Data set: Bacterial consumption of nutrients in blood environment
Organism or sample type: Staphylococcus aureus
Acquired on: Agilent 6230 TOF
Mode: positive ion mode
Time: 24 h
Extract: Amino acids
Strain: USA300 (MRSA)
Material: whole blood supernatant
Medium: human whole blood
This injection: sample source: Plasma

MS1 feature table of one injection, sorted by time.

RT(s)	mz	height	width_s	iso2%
443	1022.734	7.4e3	75	-
444	666.827	1.2e4	86	-
444	311.139	6.3e3	12	-
445	360.985	6.6e3	205	-
447	530.854	1.6e4	107	-
448	598.840	1.3e4	96	-
449	397.228	8.2e3	111	-
450	886.760	9.2e3	91	-
451	215.969	1.6e4	130	-
452	462.867	1.9e4	121	-
452	116.112	6.4e3	9	-
454	157.050	8.1e3	42	-
454	322.187	6.9e3	29	-
454	970.719	6.4e3	91	-
458	818.773	8.5e3	94	-
459	750.787	9.2e3	106	-
459	541.249	6.5e3	18	-
460	415.050	3.2e4	234	-
460	125.065	6.9e3	10	-
461	430.251	9.3e3	9	-
461	902.734	6.7e3	87	-
461	369.248	6.6e3	27	-
462	162.113	2.8e4	16	-
463	394.880	2.1e4	121	-
464	232.985	7.3e3	135	-
464	293.175	6.4e3	108	-
465	682.801	8.4e3	107	-
467	230.154	7.3e3	8	-
467	520.344	6.5e3	11	-
468	417.047	2.1e4	271	-
470	471.112	3.3e4	230	-
470	176.015	2.5e4	22	-
471	60.080	3.5e4	53	-
471	265.175	8.7e3	13	-
471	305.166	6.6e3	84	-
472	162.111	3.4e4	30	-
472	435.205	1.3e4	164	-
472	322.190	6.7e3	11	-
473	230.158	7.4e3	19	-
474	125.063	8.3e3	93	-
475	614.815	1.0e4	113	-
475	517.253	9.9e3	127	-
475	277.113	8.5e3	36	-
475	200.070	6.6e3	81	-
476	173.080	3.1e4	15	-
476	185.172	1.7e4	21	-
476	144.988	1.0e4	21	-
477	202.185	1.3e4	112	-
478	182.144	1.1e4	122	-
479	473.110	2.0e4	232	-
479	182.145	1.0e4	21	-
479	360.986	6.7e3	22	-
480	401.129	1.1e4	84	-
480	177.140	6.3e3	18	-
481	98.057	1.3e4	45	-
482	326.893	2.6e4	121	-
482	207.068	2.0e4	15	-
483	114.034	1.4e4	41	-
483	142.119	7.7e3	69	-
484	429.310	9.9e3	20	-
484	229.156	8.2e3	17	-
484	834.747	6.9e3	95	-
485	160.139	1.5e4	21	-
485	478.842	1.4e4	91	-
486	199.180	7.1e3	62	-
487	265.169	7.3e3	7	-
488	140.036	2.9e4	12	-
488	134.123	1.8e4	18	-
488	262.188	1.3e4	21	-
488	215.972	1.3e4	15	-
488	188.208	1.1e4	15	-
488	233.087	9.9e3	21	-
488	132.140	8.8e3	8	-
488	232.987	6.9e3	15	-
489	204.129	8.1e3	29	-
489	766.761	7.3e3	86	-
491	171.192	2.6e4	21	-
491	186.228	2.2e4	21	-
491	169.092	9.7e3	18	-
492	355.287	1.2e4	63	-
493	546.828	1.1e4	93	-
493	149.978	9.7e3	111	-
493	265.173	9.5e3	24	-
493	132.163	6.7e3	7	-
494	537.396	7.4e3	58	-
496	260.904	7.1e3	114	-
496	698.775	6.7e3	86	-
497	322.194	6.8e3	18	-
497	266.164	6.6e3	72	-
498	447.147	1.9e4	192	-
501	149.983	1.0e4	116	-
502	258.905	3.7e4	133	-
502	329.233	9.7e3	27	-
502	83.060	8.6e3	41	-
503	261.138	8.3e3	63	-
503	387.104	6.9e3	135	-
504	576.499	1.1e4	150	-
504	701.411	8.8e3	86	-
506	555.376	1.3e4	121	-
506	265.170	7.8e3	26	-
507	575.495	2.7e4	183	-
507	391.087	9.4e3	129	-
509	108.952	1.3e4	170	-
509	369.246	6.3e3	29	-
510	630.789	8.6e3	83	-
511	271.188	2.2e4	89	-
511	520.343	7.0e3	5	-
512	83.060	7.9e3	26	-
512	365.172	7.9e3	124	-
513	326.898	2.1e4	15	-
513	179.102	2.0e4	15	-
513	422.310	1.6e4	170	-
513	200.000	1.3e4	15	-
513	215.975	1.2e4	15	-
513	277.117	9.1e3	15	-
513	825.220	8.6e3	255	-
513	146.988	7.8e3	15	-
515	328.290	1.6e4	206	-
515	277.113	9.3e3	38	-
515	769.156	8.5e3	260	-
515	293.172	7.1e3	25	-
516	162.089	3.6e4	15	-
516	140.039	3.2e4	15	-
516	124.082	1.9e4	12	-
516	217.114	1.1e4	15	-
516	311.139	9.8e3	15	-
516	103.092	9.1e3	46	-
516	82.996	9.1e3	15	-
516	169.093	9.0e3	15	-
516	424.297	8.4e3	15	-
516	125.067	7.9e3	26	-
517	124.078	1.9e4	55	-
517	405.115	1.6e4	190	-
517	266.163	6.8e3	32	-
518	429.308	1.1e4	66	-
519	258.910	3.7e4	15	-
519	399.317	2.0e4	12	-
519	188.210	1.3e4	15	-
519	87.062	1.2e4	15	-
519	233.089	1.2e4	15	-
519	111.050	9.7e3	26	-
519	78.096	7.8e3	15	-
519	147.107	7.7e3	23	-
519	231.112	7.7e3	8	-
520	230.161	7.2e3	29	-
522	294.217	2.4e4	15	-
522	415.294	2.2e4	15	-
522	134.125	2.0e4	15	-
522	77.085	1.8e4	15	-
522	144.990	1.4e4	15	-
522	108.955	1.3e4	15	-
522	338.352	1.1e4	12	-
522	278.222	1.0e4	15	-
522	75.050	8.1e3	15	-
522	120.111	7.5e3	15	-
522	72.087	7.3e3	15	-
523	62.063	2.8e4	22	-
523	482.282	7.0e3	141	-
524	410.855	1.5e4	100	-
524	103.090	9.2e3	43	-
524	147.078	9.1e3	18	-
524	133.137	8.4e3	54	-
525	767.158	9.5e3	264	-
525	167.102	7.9e3	45	-
525	409.197	7.1e3	116	-
526	185.170	2.5e4	25	-
526	391.217	2.5e4	14	-
526	189.125	8.5e3	21	-
526	520.349	7.7e3	41	-
526	490.227	7.3e3	9	-
526	321.144	6.4e3	7	-
527	177.142	1.1e4	11	-
528	150.082	1.0e4	19	-
529	475.332	1.7e4	19	-
529	562.803	9.3e3	76	-
529	72.083	8.8e3	120	-
529	265.169	7.3e3	11	-
530	342.870	2.0e4	109	-
530	927.660	1.9e4	15	20
530	517.316	1.5e4	17	-
531	559.296	1.0e4	16	-
531	484.820	1.0e4	12	-
531	635.418	8.6e3	244	-
531	322.192	7.1e3	36	-
533	484.312	2.9e4	13	-
533	202.189	1.7e4	22	-
533	192.918	9.5e3	123	-
533	230.170	7.6e3	18	-
534	525.302	3.4e4	17	-
534	426.832	1.6e4	70	-
534	493.312	1.1e4	15	-
534	472.330	9.2e3	18	-
534	601.269	7.8e3	20	-
534	517.814	7.5e3	17	-
534	646.763	7.3e3	64	-
535	229.153	3.2e4	21	-
535	186.219	2.3e4	21	-
535	271.179	2.1e4	21	-
535	426.822	1.6e4	21	-
535	108.945	1.1e4	21	-
